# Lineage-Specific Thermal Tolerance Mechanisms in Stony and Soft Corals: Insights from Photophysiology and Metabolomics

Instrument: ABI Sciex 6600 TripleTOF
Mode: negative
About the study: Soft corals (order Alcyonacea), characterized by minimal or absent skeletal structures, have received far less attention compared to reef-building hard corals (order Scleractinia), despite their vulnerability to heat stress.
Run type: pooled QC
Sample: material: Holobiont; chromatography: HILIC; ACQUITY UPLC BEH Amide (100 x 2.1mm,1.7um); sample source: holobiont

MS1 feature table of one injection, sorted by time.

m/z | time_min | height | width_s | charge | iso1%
542.273 | 1.72 | 6.1e5 | 3 | - | -
1033.537 | 1.73 | 2.5e6 | 15 | 1 | 67
317.063 | 1.73 | 2.0e6 | 13 | - | -
885.606 | 1.73 | 1.5e6 | 13 | - | -
766.577 | 1.73 | 1.3e6 | 38 | - | -
798.590 | 1.73 | 8.5e5 | 11 | - | -
621.397 | 1.73 | 7.8e5 | 5 | - | -
176.035 | 1.74 | 1.3e6 | 22 | - | -
151.015 | 1.74 | 1.2e6 | 26 | - | -
722.524 | 1.74 | 7.1e5 | 13 | - | -
607.382 | 1.75 | 5.9e6 | 7 | 1 | 33
580.363 | 1.75 | 5.5e6 | 7 | 1 | 36
739.516 | 1.75 | 1.2e6 | 16 | - | -
779.584 | 1.75 | 8.9e5 | 13 | - | -
72.045 | 1.75 | 8.0e5 | 5 | - | -
898.619 | 1.76 | 7.5e6 | 16 | 1 | 57
902.601 | 1.76 | 4.8e6 | 13 | 1 | 60
141.031 | 1.76 | 4.5e6 | 17 | - | -
1057.538 | 1.76 | 2.3e6 | 14 | 1 | 59
157.012 | 1.76 | 1.9e6 | 14 | - | -
708.510 | 1.76 | 1.3e6 | 17 | - | -
709.516 | 1.76 | 1.0e6 | 11 | - | -
176.010 | 1.76 | 6.7e5 | 9 | - | -
274.057 | 1.77 | 1.1e7 | 11 | - | -
870.587 | 1.77 | 3.4e6 | 14 | 1 | 52
1032.525 | 1.77 | 1.1e6 | 13 | - | -
327.218 | 1.77 | 1.0e6 | 3 | - | -
486.250 | 1.77 | 6.6e5 | 10 | - | -
707.503 | 1.77 | 6.2e5 | 11 | - | -
345.094 | 1.78 | 2.8e6 | 7 | - | -
884.603 | 1.78 | 2.6e6 | 15 | - | -
794.608 | 1.78 | 1.9e6 | 16 | 1 | 56
735.534 | 1.78 | 1.4e6 | 16 | - | -
530.371 | 1.78 | 1.3e6 | 9 | - | -
478.366 | 1.78 | 1.3e6 | 9 | - | -
737.544 | 1.78 | 1.1e6 | 13 | - | -
667.334 | 1.78 | 1.0e6 | 5 | - | -
740.521 | 1.78 | 8.3e5 | 11 | - | -
136.892 | 1.78 | 7.4e5 | 7 | - | -
180.042 | 1.78 | 7.2e5 | 7 | - | -
136.052 | 1.78 | 6.0e5 | 7 | - | -
290.052 | 1.79 | 3.5e6 | 15 | - | -
241.083 | 1.79 | 3.2e6 | 9 | - | -
1059.552 | 1.79 | 2.6e6 | 15 | 1 | 59
134.895 | 1.79 | 2.3e6 | 14 | - | -
634.381 | 1.79 | 1.8e6 | 7 | - | -
552.331 | 1.79 | 1.2e6 | 16 | - | -
196.011 | 1.81 | 8.0e6 | 12 | - | -
386.129 | 1.81 | 3.2e6 | 20 | - | -
275.060 | 1.81 | 1.2e6 | 9 | - | -
904.607 | 1.81 | 9.8e5 | 13 | - | -
167.046 | 1.81 | 8.9e5 | 13 | - | -
266.034 | 1.81 | 8.2e5 | 18 | - | -
208.037 | 1.81 | 7.8e5 | 11 | - | -
1036.557 | 1.81 | 7.7e5 | 8 | - | -
125.036 | 1.81 | 7.5e5 | 18 | - | -
896.603 | 1.81 | 5.8e5 | 9 | - | -
71.014 | 1.82 | 1.2e6 | 6 | - | -
497.167 | 1.82 | 6.7e5 | 7 | - | -
256.047 | 1.82 | 6.2e5 | 6 | - | -
201.150 | 1.83 | 2.5e6 | 4 | - | -
636.397 | 1.83 | 1.2e6 | 8 | - | -
173.036 | 1.83 | 9.2e5 | 20 | - | -
816.549 | 1.83 | 8.0e5 | 10 | - | -
149.097 | 1.83 | 7.2e5 | 3 | - | -
228.052 | 1.84 | 3.6e6 | 22 | - | -
308.063 | 1.84 | 2.7e6 | 11 | - | -
641.319 | 1.84 | 1.8e6 | 7 | - | -
210.078 | 1.84 | 1.7e6 | 72 | - | -
142.041 | 1.84 | 1.3e6 | 45 | - | -
1070.561 | 1.84 | 1.1e6 | 35 | - | -
583.383 | 1.84 | 9.2e5 | 5 | - | -
115.051 | 1.84 | 8.6e5 | 4 | - | -
193.087 | 1.84 | 7.7e5 | 9 | - | -
767.580 | 1.84 | 6.6e5 | 10 | - | -
437.304 | 1.85 | 5.2e6 | 11 | 1 | 29
545.253 | 1.85 | 2.6e6 | 7 | - | -
171.068 | 1.85 | 1.1e6 | 37 | - | -
727.504 | 1.85 | 1.1e6 | 8 | - | -
572.273 | 1.85 | 8.8e5 | 6 | - | -
505.375 | 1.85 | 8.2e5 | 4 | - | -
124.052 | 1.85 | 7.0e5 | 7 | - | -
615.302 | 1.86 | 4.0e6 | 7 | 1 | 33
552.282 | 1.86 | 2.4e6 | 7 | - | -
595.334 | 1.86 | 2.0e6 | 7 | - | -
569.298 | 1.86 | 1.4e6 | 5 | - | -
159.068 | 1.86 | 7.8e5 | 10 | - | -
193.062 | 1.86 | 7.4e5 | 8 | - | -
930.608 | 1.86 | 5.9e5 | 11 | - | -
273.186 | 1.87 | 2.4e6 | 7 | - | -
355.078 | 1.87 | 2.1e6 | 6 | - | -
511.291 | 1.87 | 1.4e6 | 5 | - | -
216.981 | 1.87 | 1.0e6 | 32 | - | -
224.068 | 1.87 | 9.0e5 | 20 | - | -
547.249 | 1.87 | 6.8e5 | 5 | - | -
253.093 | 1.88 | 3.8e6 | 9 | - | -
552.228 | 1.88 | 2.1e6 | 20 | - | -
541.269 | 1.88 | 1.9e6 | 8 | - | -
148.052 | 1.88 | 8.7e5 | 9 | - | -
369.131 | 1.89 | 9.8e6 | 17 | 1 | 20
509.276 | 1.89 | 3.7e6 | 7 | 1 | 32
180.067 | 1.89 | 1.0e6 | 18 | - | -
403.189 | 1.89 | 8.0e5 | 18 | - | -
292.913 | 1.90 | 1.1e7 | 16 | - | -
289.913 | 1.90 | 6.4e6 | 16 | - | -
236.990 | 1.90 | 4.6e6 | 62 | - | -
251.067 | 1.90 | 3.8e6 | 36 | - | -
280.058 | 1.90 | 3.6e6 | 15 | - | -
378.095 | 1.90 | 2.2e6 | 10 | - | -
306.083 | 1.90 | 1.7e6 | 20 | - | -
574.190 | 1.90 | 1.6e6 | 9 | - | -
558.194 | 1.90 | 1.4e6 | 7 | - | -
132.032 | 1.90 | 8.9e5 | 23 | - | -
118.918 | 1.90 | 8.5e5 | 18 | - | -
294.910 | 1.92 | 1.0e7 | 17 | - | -
337.899 | 1.92 | 8.5e6 | 16 | 1 | 13
208.062 | 1.92 | 4.6e6 | 36 | - | -
275.202 | 1.92 | 4.3e6 | 10 | 1 | 18
900.633 | 1.92 | 2.2e6 | 15 | - | -
423.289 | 1.92 | 2.0e6 | 6 | - | -
602.464 | 1.92 | 1.7e6 | 6 | - | -
533.233 | 1.92 | 1.5e6 | 34 | - | -
588.206 | 1.92 | 1.4e6 | 8 | - | -
706.476 | 1.92 | 1.4e6 | 8 | - | -
126.020 | 1.92 | 1.1e6 | 42 | - | -
170.997 | 1.93 | 9.3e6 | 14 | - | -
381.097 | 1.93 | 1.7e6 | 24 | - | -
337.105 | 1.93 | 1.3e6 | 15 | - | -
409.273 | 1.93 | 1.3e6 | 7 | - | -
450.334 | 1.93 | 1.2e6 | 11 | - | -
260.942 | 1.93 | 1.1e6 | 9 | - | -
77.013 | 1.93 | 1.0e6 | 17 | - | -
330.084 | 1.93 | 1.0e6 | 18 | - | -
149.991 | 1.93 | 9.2e5 | 5 | - | -
337.239 | 1.94 | 5.1e6 | 4 | - | -
517.305 | 1.94 | 3.1e6 | 7 | - | -
309.208 | 1.94 | 3.0e6 | 5 | - | -
222.070 | 1.94 | 2.3e6 | 11 | - | -
260.041 | 1.94 | 2.0e6 | 7 | - | -
80.965 | 1.94 | 2.0e6 | 22 | - | -
350.205 | 1.94 | 1.7e6 | 11 | - | -
254.104 | 1.94 | 1.6e6 | 28 | - | -
611.413 | 1.94 | 1.5e6 | 8 | - | -
137.995 | 1.94 | 1.4e6 | 22 | - | -
136.015 | 1.94 | 1.2e6 | 79 | - | -
208.046 | 1.94 | 1.1e6 | 4 | - | -
234.016 | 1.94 | 1.1e6 | 5 | - | -
620.377 | 1.94 | 1.0e6 | 5 | - | -
179.046 | 1.94 | 9.9e5 | 18 | - | -
326.883 | 1.94 | 8.8e5 | 12 | - | -
152.986 | 1.95 | 1.3e7 | 7 | - | -
886.627 | 1.95 | 1.3e7 | 7 | 1 | 49
782.616 | 1.95 | 1.1e7 | 6 | 1 | 50
160.038 | 1.95 | 5.8e6 | 13 | 1 | 19
307.191 | 1.95 | 5.3e6 | 7 | 1 | 22
365.197 | 1.95 | 3.8e6 | 13 | - | -
335.223 | 1.95 | 3.3e6 | 7 | - | -
181.062 | 1.95 | 2.7e6 | 12 | - | -
165.990 | 1.95 | 2.3e6 | 47 | - | -
260.078 | 1.95 | 2.3e6 | 47 | - | -
319.228 | 1.95 | 2.2e6 | 4 | - | -
588.449 | 1.95 | 2.0e6 | 6 | - | -
796.631 | 1.95 | 1.8e6 | 6 | - | -
818.593 | 1.95 | 1.5e6 | 7 | - | -
290.088 | 1.95 | 1.5e6 | 24 | - | -
391.137 | 1.95 | 8.1e5 | 3 | - | -
97.030 | 1.96 | 1.3e7 | 15 | - | -
303.160 | 1.96 | 3.1e6 | 4 | - | -
872.610 | 1.96 | 3.0e6 | 7 | 1 | 66
462.299 | 1.96 | 2.5e6 | 8 | - | -
491.290 | 1.96 | 1.8e6 | 5 | - | -
692.460 | 1.96 | 1.6e6 | 9 | - | -
248.963 | 1.96 | 1.6e6 | 13 | - | -
277.069 | 1.96 | 1.5e6 | 14 | - | -
353.099 | 1.96 | 1.4e6 | 20 | - | -
371.110 | 1.96 | 1.4e6 | 9 | - | -
73.017 | 1.96 | 1.3e6 | 3 | - | -
98.956 | 1.96 | 1.3e6 | 7 | - | -
492.225 | 1.96 | 1.2e6 | 3 | - | -
295.914 | 1.96 | 1.1e6 | 13 | - | -
413.158 | 1.96 | 1.1e6 | 50 | - | -
261.008 | 1.96 | 1.1e6 | 9 | - | -
212.956 | 1.96 | 1.1e6 | 11 | - | -
287.165 | 1.97 | 1.4e7 | 3 | - | -
131.035 | 1.97 | 1.1e7 | 11 | - | -
267.983 | 1.97 | 6.0e6 | 7 | - | -
494.240 | 1.97 | 5.9e6 | 3 | - | -
269.981 | 1.97 | 4.8e6 | 7 | - | -
243.175 | 1.97 | 4.6e6 | 3 | - | -
1088.365 | 1.97 | 4.0e6 | 6 | 1 | 45
323.186 | 1.97 | 3.9e6 | 9 | - | -
207.051 | 1.97 | 3.2e6 | 9 | - | -
259.170 | 1.97 | 2.9e6 | 5 | - | -
232.066 | 1.97 | 2.8e6 | 9 | - | -
497.148 | 1.97 | 2.5e6 | 6 | - | -
327.218 | 1.97 | 1.6e6 | 4 | - | -
612.408 | 1.97 | 1.5e6 | 7 | - | -
72.017 | 1.97 | 1.4e6 | 14 | - | -
138.987 | 1.97 | 1.3e6 | 4 | - | -
241.160 | 1.97 | 1.2e6 | 3 | - | -
